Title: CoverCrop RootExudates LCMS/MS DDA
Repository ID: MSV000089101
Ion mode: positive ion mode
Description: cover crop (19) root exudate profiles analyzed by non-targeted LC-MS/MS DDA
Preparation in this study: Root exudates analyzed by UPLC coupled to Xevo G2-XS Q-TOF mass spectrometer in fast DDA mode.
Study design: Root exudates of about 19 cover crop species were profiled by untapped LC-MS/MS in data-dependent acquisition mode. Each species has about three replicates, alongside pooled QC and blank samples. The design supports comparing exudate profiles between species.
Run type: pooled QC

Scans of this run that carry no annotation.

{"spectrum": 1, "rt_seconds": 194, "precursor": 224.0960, "Mz": [81.076, 96.082, 97.029, 97.970, 120.085, 124.040, 124.895, 130.065, 136.078, 142.909, 142.949, 149.081, 165.136, 170.056, 179.071, 179.155, 197.067, 206.119, 207.119, 207.147, 207.157], "RelativeIntensity": [3, 3, 3, 4, 4, 100, 4, 4, 4, 4, 3, 3, 5, 3, 3, 14, 3, 20, 6, 13, 10]}

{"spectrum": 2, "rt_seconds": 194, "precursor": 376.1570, "Mz": [84.044, 87.046, 104.107, 113.024, 119.091, 130.066, 158.095, 158.126, 159.100, 185.071, 190.112, 191.108, 192.110, 212.144, 231.083, 232.112, 242.111, 255.084, 266.172, 276.090, 277.058, 286.146, 294.091, 305.076, 312.173, 319.133, 319.149, 359.026], "RelativeIntensity": [7, 29, 21, 100, 11, 9, 6, 6, 9, 18, 45, 9, 7, 9, 33, 6, 7, 12, 6, 8, 6, 6, 7, 6, 7, 16, 19, 6]}

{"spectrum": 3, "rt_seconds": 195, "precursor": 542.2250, "Mz": [98.099, 100.114, 110.072, 112.113, 156.077, 157.080, 158.067, 172.070, 184.080, 185.171, 223.079, 230.178, 237.134, 247.049, 255.146, 255.157, 260.107, 260.121, 288.108, 307.056, 313.150, 313.166, 368.226, 369.226, 442.159, 497.253, 526.257, 542.221], "RelativeIntensity": [8, 7, 21, 3, 100, 9, 5, 3, 7, 4, 4, 4, 5, 3, 23, 5, 20, 37, 26, 3, 4, 4, 14, 3, 4, 5, 6, 9]}

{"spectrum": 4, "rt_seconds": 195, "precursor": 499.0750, "Mz": [70.073, 104.037, 110.026, 128.037, 130.066, 130.072, 150.038, 157.075, 162.039, 166.124, 168.139, 174.040, 187.065, 203.085, 204.082, 212.128, 217.046, 228.041, 245.097, 246.046, 277.065, 290.105, 304.207, 311.179, 326.118, 348.169, 370.253, 383.679], "RelativeIntensity": [9, 15, 7, 15, 23, 9, 6, 7, 11, 12, 17, 100, 10, 7, 9, 9, 11, 8, 10, 13, 26, 8, 6, 7, 8, 8, 7, 7]}

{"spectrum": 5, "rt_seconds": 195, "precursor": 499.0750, "Mz": [128.042, 130.054, 130.067, 162.024, 162.043, 166.127, 174.035, 175.042, 179.049, 201.067, 212.142, 229.162, 238.121, 245.108, 259.051, 263.191, 277.063, 277.078, 278.076, 285.032, 289.178, 290.033, 303.174, 309.033, 347.173, 415.199, 435.161, 482.197], "RelativeIntensity": [16, 12, 46, 14, 19, 15, 100, 16, 11, 13, 15, 14, 19, 15, 20, 17, 20, 20, 12, 16, 13, 12, 13, 13, 30, 15, 14, 16]}

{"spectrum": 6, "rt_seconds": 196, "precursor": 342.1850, "Mz": [70.065, 111.046, 112.086, 115.086, 116.070, 127.076, 130.097, 139.050, 156.102, 157.109, 158.094, 159.097, 168.105, 169.086, 172.089, 175.119, 176.125, 182.102, 183.082, 201.097, 208.077, 220.961, 226.080, 226.103, 243.110, 244.113, 282.180, 342.183], "RelativeIntensity": [6, 4, 13, 6, 17, 4, 4, 4, 9, 4, 54, 4, 5, 4, 4, 78, 6, 4, 7, 5, 5, 5, 10, 4, 100, 10, 5, 4]}

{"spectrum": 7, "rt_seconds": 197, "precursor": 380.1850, "Mz": [98.099, 120.080, 120.089, 130.051, 135.082, 149.109, 203.074, 207.119, 217.051, 230.143, 246.118, 251.073, 266.185, 267.188, 280.117, 298.123, 318.252], "RelativeIntensity": [8, 4, 3, 4, 3, 4, 3, 3, 5, 4, 4, 4, 100, 13, 5, 3, 4]}

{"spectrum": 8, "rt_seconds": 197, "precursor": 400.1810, "Mz": [81.037, 86.099, 97.032, 97.040, 104.102, 104.109, 111.058, 138.062, 161.081, 179.128, 184.073, 184.083, 185.079, 199.025, 199.134, 208.098, 227.095, 249.101, 274.218, 304.210, 311.093, 340.124, 340.212, 365.139, 382.235, 383.191, 383.234, 400.183], "RelativeIntensity": [8, 17, 13, 7, 17, 68, 9, 13, 8, 9, 100, 48, 15, 8, 7, 7, 7, 8, 13, 13, 10, 7, 9, 8, 9, 15, 16, 15]}

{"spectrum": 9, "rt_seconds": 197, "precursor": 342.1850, "Mz": [112.087, 112.096, 113.071, 115.085, 116.071, 130.099, 138.056, 156.100, 157.117, 158.092, 169.083, 169.090, 175.120, 176.125, 182.096, 183.077, 184.066, 184.080, 185.126, 201.099, 208.081, 225.096, 226.081, 226.095, 243.109, 284.180, 342.188], "RelativeIntensity": [6, 5, 5, 10, 8, 5, 6, 8, 6, 31, 4, 4, 85, 4, 6, 5, 8, 3, 3, 4, 3, 3, 16, 3, 100, 4, 3]}

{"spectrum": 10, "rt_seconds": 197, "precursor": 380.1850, "Mz": [98.101, 110.070, 110.080, 120.083, 120.089, 130.067, 132.069, 139.089, 168.103, 168.137, 170.116, 180.033, 185.087, 193.055, 204.060, 206.083, 207.088, 208.151, 214.151, 223.071, 230.133, 250.076, 255.074, 266.186, 267.189, 293.177, 304.154, 318.123], "RelativeIntensity": [8, 9, 4, 8, 4, 5, 5, 4, 4, 4, 4, 4, 6, 7, 5, 7, 5, 6, 6, 4, 5, 9, 5, 100, 22, 5, 4, 4]}

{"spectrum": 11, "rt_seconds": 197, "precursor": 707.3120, "Mz": [251.101, 252.107, 479.212, 480.219], "RelativeIntensity": [100, 5, 97, 15]}

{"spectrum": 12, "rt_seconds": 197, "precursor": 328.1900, "Mz": [83.086, 93.038, 96.083, 97.035, 100.078, 100.113, 109.062, 112.116, 121.089, 123.083, 124.043, 128.072, 131.090, 142.089, 151.102, 169.090, 170.089, 183.114, 186.119, 201.065, 204.985, 211.109, 214.051, 229.121, 230.131, 249.099, 297.104, 313.103], "RelativeIntensity": [7, 6, 7, 6, 6, 100, 11, 8, 20, 12, 8, 6, 7, 12, 6, 50, 8, 7, 19, 6, 23, 9, 8, 14, 6, 8, 6, 11]}

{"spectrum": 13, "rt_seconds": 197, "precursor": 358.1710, "Mz": [83.087, 84.046, 89.061, 100.107, 100.114, 103.040, 103.046, 115.048, 115.055, 130.050, 130.061, 159.087, 166.122, 169.076, 183.144, 183.153, 196.061, 197.070, 207.102, 211.141, 212.128, 215.081, 229.150, 241.088, 253.099, 311.191, 319.108, 341.175], "RelativeIntensity": [11, 18, 15, 10, 54, 22, 16, 9, 9, 79, 18, 9, 24, 14, 9, 17, 10, 9, 9, 9, 100, 14, 24, 17, 10, 11, 9, 11]}

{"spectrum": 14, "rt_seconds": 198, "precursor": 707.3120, "Mz": [251.102, 252.105, 290.036, 479.214, 480.208, 480.226, 499.149, 527.228], "RelativeIntensity": [100, 10, 3, 90, 6, 8, 5, 3]}

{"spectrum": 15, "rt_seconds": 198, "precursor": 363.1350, "Mz": [305.159, 306.165], "RelativeIntensity": [100, 9]}

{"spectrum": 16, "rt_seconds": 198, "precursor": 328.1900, "Mz": [100.112, 109.064, 112.110, 114.968, 120.085, 121.091, 124.043, 130.053, 142.087, 150.096, 168.099, 169.086, 169.093, 169.996, 207.119, 208.127, 209.031, 222.090, 230.087, 230.100, 239.092, 241.052, 265.069, 269.161, 296.087, 296.100, 313.098, 328.195], "RelativeIntensity": [97, 13, 12, 11, 17, 22, 11, 16, 16, 13, 13, 100, 27, 13, 12, 16, 12, 13, 13, 13, 14, 14, 13, 14, 13, 17, 14, 23]}

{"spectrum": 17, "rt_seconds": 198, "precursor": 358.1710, "Mz": [83.087, 84.045, 100.113, 103.037, 116.065, 129.067, 130.050, 130.062, 133.087, 144.080, 166.133, 169.082, 181.081, 183.150, 184.156, 195.080, 196.137, 212.129, 213.134, 215.081, 215.107, 229.154, 229.164, 235.094, 241.079, 269.090, 281.094, 312.157], "RelativeIntensity": [12, 22, 47, 11, 6, 8, 58, 9, 19, 7, 11, 7, 8, 38, 12, 16, 7, 100, 9, 9, 7, 13, 15, 6, 17, 8, 7, 7]}

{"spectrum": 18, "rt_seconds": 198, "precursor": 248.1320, "Mz": [92.049, 106.065, 107.050, 107.071, 134.100, 148.076, 148.114, 149.073, 166.087, 167.082, 167.095, 188.144, 189.145, 190.119, 190.129, 203.064, 205.148, 231.057], "RelativeIntensity": [4, 5, 11, 5, 3, 5, 4, 4, 100, 4, 6, 30, 6, 5, 4, 7, 19, 11]}

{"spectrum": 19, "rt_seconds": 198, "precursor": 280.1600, "Mz": [94.067, 108.082, 109.077, 109.089, 109.097, 110.093, 110.101, 123.082, 136.079, 140.112, 148.109, 148.118, 151.060, 151.071, 152.107, 165.018, 180.103, 183.078, 191.168, 192.178, 198.113, 201.049, 202.053, 203.058, 234.175, 234.189, 262.183, 280.159], "RelativeIntensity": [9, 3, 4, 23, 4, 14, 21, 4, 4, 4, 8, 4, 7, 5, 7, 6, 14, 4, 100, 10, 16, 8, 23, 5, 7, 9, 9, 30]}

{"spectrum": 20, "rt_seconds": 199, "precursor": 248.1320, "Mz": [107.051, 107.074, 120.081, 121.089, 147.060, 148.120, 149.071, 150.063, 162.124, 166.087, 167.091, 186.129, 188.146, 189.138, 189.151, 190.123, 203.073, 204.149, 205.148, 231.060], "RelativeIntensity": [17, 8, 7, 5, 3, 4, 6, 3, 4, 100, 5, 4, 55, 5, 4, 5, 3, 4, 19, 8]}

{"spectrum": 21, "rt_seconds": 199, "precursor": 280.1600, "Mz": [91.056, 94.071, 95.088, 109.085, 109.092, 110.098, 111.082, 123.089, 134.094, 135.062, 148.114, 152.103, 152.116, 162.088, 180.102, 185.111, 191.168, 192.170, 192.182, 198.113, 198.122, 201.050, 202.053, 217.141, 234.184, 234.196, 262.147, 262.179], "RelativeIntensity": [4, 4, 4, 7, 12, 23, 4, 6, 5, 4, 12, 4, 6, 3, 22, 3, 100, 11, 9, 21, 8, 6, 20, 3, 9, 9, 4, 5]}

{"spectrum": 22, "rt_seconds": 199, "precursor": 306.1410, "Mz": [83.085, 91.059, 118.086, 119.067, 131.077, 132.081, 150.055, 160.076, 160.086, 161.084, 178.085, 206.084, 224.093, 225.096, 270.244, 270.258, 271.251, 288.257, 289.161, 289.254], "RelativeIntensity": [8, 5, 8, 3, 5, 7, 3, 5, 5, 5, 18, 6, 100, 7, 27, 11, 3, 34, 4, 4]}

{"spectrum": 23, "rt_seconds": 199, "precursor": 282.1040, "Mz": [83.085, 91.054, 95.050, 100.115, 137.025, 137.061, 165.019, 165.055, 165.063, 179.080, 183.030, 183.069, 237.125], "RelativeIntensity": [5, 4, 4, 10, 14, 6, 100, 6, 5, 15, 3, 5, 19]}

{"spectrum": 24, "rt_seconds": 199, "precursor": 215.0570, "Mz": [71.015, 99.006, 100.039, 111.048, 115.053, 127.057, 128.059, 129.058, 129.072, 130.065, 130.074, 142.065, 152.052, 154.063, 156.085, 157.093, 169.077, 169.083, 170.065, 170.097, 170.118, 179.059, 179.067, 186.054, 187.056, 197.072, 198.056, 201.111], "RelativeIntensity": [38, 25, 51, 79, 34, 19, 19, 29, 21, 80, 29, 34, 24, 27, 56, 20, 77, 39, 41, 25, 24, 56, 24, 100, 20, 78, 72, 31]}

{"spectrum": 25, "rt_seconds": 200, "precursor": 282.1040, "Mz": [83.088, 94.073, 100.115, 109.065, 113.059, 121.070, 123.044, 123.084, 137.024, 137.057, 137.071, 141.073, 147.049, 165.020, 165.053, 165.091, 166.024, 175.121, 179.078, 179.087, 183.066, 197.024, 223.091, 237.119, 237.129, 264.051, 265.192, 266.089], "RelativeIntensity": [6, 3, 8, 3, 3, 3, 16, 4, 18, 11, 6, 3, 4, 100, 12, 4, 3, 3, 27, 6, 11, 3, 4, 18, 10, 4, 4, 4]}

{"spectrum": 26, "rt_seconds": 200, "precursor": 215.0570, "Mz": [72.047, 82.028, 99.009, 100.042, 111.047, 115.057, 128.035, 128.061, 129.055, 129.068, 130.067, 141.073, 142.069, 144.086, 154.065, 156.081, 168.084, 169.073, 169.083, 170.062, 170.087, 170.100, 179.062, 186.058, 197.073, 198.059, 200.111, 201.114], "RelativeIntensity": [13, 14, 14, 29, 34, 22, 12, 10, 17, 19, 58, 10, 13, 11, 36, 31, 11, 21, 18, 27, 10, 16, 35, 100, 83, 39, 11, 21]}

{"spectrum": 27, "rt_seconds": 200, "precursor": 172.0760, "Mz": [91.054, 91.061, 115.052, 115.057, 116.064, 117.060, 127.054, 128.047, 128.065, 129.054, 129.065, 129.072, 130.064, 130.073, 131.073, 131.089, 142.066, 143.069, 144.076, 144.084, 145.085, 154.065, 155.073, 156.083, 157.091, 158.087, 170.093, 170.104], "RelativeIntensity": [5, 5, 6, 10, 7, 5, 6, 5, 16, 5, 5, 9, 25, 5, 5, 6, 5, 5, 10, 15, 9, 14, 6, 44, 100, 12, 8, 7]}

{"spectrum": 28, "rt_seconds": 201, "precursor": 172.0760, "Mz": [91.055, 103.056, 106.065, 115.053, 116.054, 116.066, 127.053, 128.047, 128.054, 128.064, 129.055, 129.070, 130.066, 131.077, 142.069, 143.082, 144.082, 145.085, 145.097, 154.063, 154.072, 155.076, 156.083, 157.089, 158.081, 158.093, 170.098, 172.078], "RelativeIntensity": [12, 6, 7, 7, 8, 13, 10, 8, 16, 24, 9, 42, 80, 8, 11, 9, 89, 24, 5, 6, 21, 9, 58, 100, 5, 13, 19, 8]}

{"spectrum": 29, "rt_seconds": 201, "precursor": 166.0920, "Mz": [65.038, 77.042, 78.034, 81.074, 84.046, 84.067, 84.957, 84.964, 86.065, 91.058, 92.060, 93.069, 95.047, 95.060, 96.078, 105.078, 106.064, 107.075, 108.084, 113.046, 120.082, 121.094, 126.046, 139.047, 139.058, 140.046, 140.058, 148.074], "RelativeIntensity": [7, 27, 5, 9, 100, 5, 21, 38, 16, 7, 8, 5, 6, 9, 6, 23, 11, 11, 9, 8, 15, 16, 9, 13, 29, 30, 16, 14]}

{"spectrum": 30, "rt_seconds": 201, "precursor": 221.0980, "Mz": [78.035, 95.062, 106.029, 113.988, 117.061, 121.040, 121.079, 121.092, 122.096, 128.063, 131.054, 132.087, 135.057, 137.103, 139.051, 139.093, 139.100, 140.116, 143.072, 154.067, 162.098, 162.125, 173.072, 175.105, 193.083, 193.135, 203.049, 204.115], "RelativeIntensity": [33, 25, 11, 15, 16, 100, 19, 43, 11, 8, 15, 9, 9, 9, 94, 9, 9, 15, 12, 9, 8, 9, 9, 12, 10, 11, 11, 11]}

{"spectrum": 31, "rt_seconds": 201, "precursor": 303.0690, "Mz": [129.071, 130.065, 130.072, 132.081, 144.080, 146.095, 154.067, 155.072, 156.081, 157.085, 170.097, 171.094, 172.100, 173.108, 198.092, 199.088, 200.074], "RelativeIntensity": [20, 35, 11, 3, 13, 3, 15, 4, 100, 8, 7, 16, 8, 8, 4, 12, 5]}

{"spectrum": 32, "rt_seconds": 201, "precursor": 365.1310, "Mz": [60.047, 98.104, 127.010, 139.025, 145.104, 159.098, 165.035, 172.147, 185.100, 191.069, 191.078, 192.071, 192.080, 192.088, 204.059, 204.074, 205.042, 208.140, 220.148, 239.111, 252.175, 273.096, 277.176, 283.145, 286.150, 309.094, 310.100, 348.142], "RelativeIntensity": [18, 23, 19, 18, 23, 23, 19, 24, 21, 100, 23, 36, 19, 20, 25, 36, 26, 20, 26, 21, 20, 20, 28, 29, 53, 19, 21, 29]}

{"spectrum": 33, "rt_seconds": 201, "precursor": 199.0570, "Mz": [115.056, 127.055, 128.051, 128.065, 129.058, 129.072, 130.066, 143.074, 144.083, 154.066, 155.072, 156.068, 157.083, 158.060, 171.091, 172.075, 181.078, 184.067], "RelativeIntensity": [4, 13, 16, 4, 6, 7, 16, 7, 38, 100, 12, 20, 3, 3, 12, 7, 13, 25]}

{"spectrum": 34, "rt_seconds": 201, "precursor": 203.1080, "Mz": [77.040, 80.049, 81.069, 91.054, 95.088, 117.073, 118.058, 119.089, 130.059, 130.069, 130.076, 131.064, 131.072, 142.122, 143.079, 146.098, 147.100, 152.081, 157.079, 157.087, 158.080, 158.091, 158.100, 160.052, 168.089, 188.091, 189.110, 195.098], "RelativeIntensity": [13, 15, 15, 18, 21, 23, 13, 13, 36, 100, 27, 14, 18, 21, 14, 26, 13, 14, 15, 14, 18, 13, 13, 13, 16, 13, 15, 16]}

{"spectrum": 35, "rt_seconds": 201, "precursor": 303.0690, "Mz": [129.071, 130.066, 131.072, 143.074, 144.082, 154.066, 155.072, 156.081, 157.083, 170.093, 170.103, 171.093, 172.098, 172.107, 173.106, 198.092, 199.088, 200.074], "RelativeIntensity": [17, 38, 4, 3, 14, 18, 4, 100, 7, 5, 4, 17, 11, 3, 8, 6, 16, 4]}

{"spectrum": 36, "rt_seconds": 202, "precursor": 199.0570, "Mz": [127.052, 127.060, 128.051, 128.066, 129.059, 129.070, 130.066, 143.075, 144.082, 145.109, 154.065, 154.077, 155.075, 156.070, 156.087, 157.072, 158.059, 169.077, 170.083, 170.096, 171.086, 171.092, 172.078, 181.081, 182.062, 183.063, 184.066], "RelativeIntensity": [9, 7, 12, 10, 12, 10, 17, 19, 49, 3, 100, 20, 25, 24, 9, 4, 6, 5, 5, 3, 5, 15, 11, 13, 14, 3, 26]}

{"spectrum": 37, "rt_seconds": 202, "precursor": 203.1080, "Mz": [73.016, 79.037, 81.072, 83.050, 85.040, 103.057, 105.069, 105.074, 116.047, 118.068, 130.068, 131.070, 131.089, 132.081, 133.087, 134.100, 136.024, 147.070, 157.080, 158.075, 158.087, 158.094, 158.102, 159.104, 160.119, 162.096, 169.078, 177.076], "RelativeIntensity": [10, 17, 13, 8, 12, 15, 10, 9, 8, 12, 100, 9, 18, 14, 12, 10, 12, 14, 23, 15, 13, 19, 12, 10, 9, 9, 11, 12]}

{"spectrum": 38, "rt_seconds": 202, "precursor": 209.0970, "Mz": [77.044, 79.057, 82.033, 84.044, 85.048, 94.067, 107.049, 109.009, 109.069, 109.076, 109.082, 119.084, 120.085, 121.073, 122.101, 123.082, 127.086, 136.025, 136.033, 147.104, 151.065, 152.065, 159.092, 163.075, 164.019, 167.078, 181.078, 183.028], "RelativeIntensity": [8, 19, 18, 26, 8, 10, 21, 13, 17, 14, 14, 8, 13, 13, 9, 18, 13, 13, 8, 8, 20, 8, 16, 11, 100, 10, 8, 9]}

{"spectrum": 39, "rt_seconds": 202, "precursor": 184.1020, "Mz": [84.043, 85.030, 86.038, 86.103, 91.061, 102.058, 115.054, 115.060, 117.056, 128.050, 129.054, 129.063, 129.071, 130.067, 130.074, 139.059, 140.051, 154.066, 155.058, 155.073, 156.081, 156.090, 157.057, 157.073, 157.083, 166.070, 167.055, 167.062], "RelativeIntensity": [6, 18, 5, 6, 5, 5, 4, 9, 5, 64, 12, 16, 12, 16, 5, 5, 27, 12, 11, 16, 100, 26, 5, 7, 15, 4, 7, 18]}

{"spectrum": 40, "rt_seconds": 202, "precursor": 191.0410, "Mz": [77.038, 77.045, 79.056, 91.054, 91.062, 102.048, 102.053, 103.055, 104.069, 105.035, 105.070, 110.060, 110.066, 116.050, 117.030, 117.036, 118.044, 118.069, 119.048, 119.055, 132.056, 133.030, 145.076, 145.084, 147.045, 148.055, 151.053, 173.067], "RelativeIntensity": [14, 14, 13, 78, 34, 21, 14, 27, 16, 45, 20, 100, 34, 27, 18, 18, 20, 34, 70, 49, 82, 62, 15, 18, 71, 80, 22, 15]}

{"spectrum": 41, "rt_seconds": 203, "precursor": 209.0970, "Mz": [83.084, 89.043, 91.063, 93.040, 93.070, 95.063, 105.072, 107.044, 109.011, 109.077, 109.083, 110.065, 110.085, 118.064, 119.050, 133.030, 135.083, 136.093, 146.100, 150.040, 152.083, 153.054, 154.069, 159.095, 163.074, 164.017, 164.025, 194.033], "RelativeIntensity": [8, 9, 26, 8, 18, 7, 8, 8, 13, 10, 15, 8, 11, 8, 7, 11, 22, 8, 7, 13, 8, 14, 10, 38, 13, 100, 26, 15]}

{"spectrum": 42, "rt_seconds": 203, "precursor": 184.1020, "Mz": [84.960, 85.024, 85.032, 101.040, 104.990, 110.008, 115.060, 125.065, 127.053, 128.053, 129.062, 129.070, 130.063, 130.070, 140.047, 140.056, 142.065, 143.083, 154.053, 154.067, 155.066, 155.079, 155.087, 156.082, 157.081, 166.014, 166.076, 167.061], "RelativeIntensity": [7, 5, 10, 5, 4, 6, 6, 4, 7, 61, 13, 8, 10, 7, 6, 11, 4, 4, 4, 16, 19, 23, 4, 100, 8, 4, 5, 11]}

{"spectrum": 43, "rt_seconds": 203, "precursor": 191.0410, "Mz": [77.038, 91.056, 102.048, 103.054, 105.033, 110.061, 116.050, 117.034, 117.058, 118.043, 118.064, 119.049, 119.057, 120.060, 131.051, 132.053, 132.062, 133.025, 133.037, 133.061, 145.047, 145.077, 147.044, 148.051, 149.058, 160.056, 163.075, 173.070], "RelativeIntensity": [14, 89, 26, 34, 13, 100, 31, 23, 18, 43, 50, 95, 19, 30, 16, 23, 41, 82, 69, 19, 15, 41, 18, 58, 22, 16, 22, 12]}

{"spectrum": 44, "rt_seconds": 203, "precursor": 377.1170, "Mz": [172.090, 173.100, 198.067, 200.082, 243.089, 244.095, 319.141, 320.143], "RelativeIntensity": [7, 3, 3, 4, 100, 7, 34, 5]}

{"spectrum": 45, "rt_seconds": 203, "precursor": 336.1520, "Mz": [89.026, 111.043, 133.099, 138.094, 139.042, 159.080, 159.088, 161.096, 161.103, 162.101, 163.085, 166.057, 174.062, 183.065, 183.076, 187.075, 187.082, 189.091, 231.098, 232.091, 233.115, 236.095, 236.132, 247.172, 254.143, 259.102, 277.104, 277.115], "RelativeIntensity": [12, 22, 15, 11, 13, 34, 15, 30, 20, 13, 18, 15, 19, 100, 25, 12, 21, 21, 22, 11, 12, 14, 11, 11, 11, 11, 61, 37]}

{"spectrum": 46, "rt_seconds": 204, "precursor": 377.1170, "Mz": [172.087, 243.088, 244.092, 261.129, 319.138, 359.135], "RelativeIntensity": [5, 100, 11, 3, 38, 4]}

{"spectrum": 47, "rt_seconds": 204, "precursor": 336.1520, "Mz": [129.053, 134.101, 137.025, 139.039, 159.084, 161.094, 161.107, 162.061, 165.055, 174.062, 174.074, 183.059, 183.067, 183.076, 187.082, 188.089, 189.089, 202.951, 205.098, 225.093, 231.093, 231.100, 236.084, 245.070, 254.107, 255.152, 276.174, 277.111], "RelativeIntensity": [28, 21, 22, 29, 100, 40, 31, 20, 27, 20, 34, 53, 65, 67, 47, 23, 19, 21, 27, 24, 20, 35, 19, 17, 17, 18, 23, 21]}

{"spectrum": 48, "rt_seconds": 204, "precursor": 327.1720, "Mz": [89.061, 90.066, 121.087, 121.096, 133.086, 182.132, 193.091, 257.104, 285.112, 296.092, 296.106, 313.097, 327.175], "RelativeIntensity": [100, 3, 26, 7, 26, 4, 8, 4, 3, 20, 5, 75, 4]}

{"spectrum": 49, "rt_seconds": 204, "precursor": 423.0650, "Mz": [163.076, 191.071, 192.073, 233.028], "RelativeIntensity": [9, 100, 11, 41]}

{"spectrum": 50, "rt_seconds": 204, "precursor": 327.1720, "Mz": [89.060, 121.090, 133.087, 191.083, 192.082, 257.105, 269.108, 285.102, 296.082, 296.096, 313.095], "RelativeIntensity": [100, 26, 29, 5, 4, 4, 4, 5, 3, 17, 69]}

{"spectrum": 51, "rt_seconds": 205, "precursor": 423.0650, "Mz": [83.091, 98.098, 163.080, 173.081, 191.071, 192.070, 229.041, 233.030, 270.135, 275.140], "RelativeIntensity": [5, 5, 6, 4, 100, 9, 3, 53, 3, 3]}
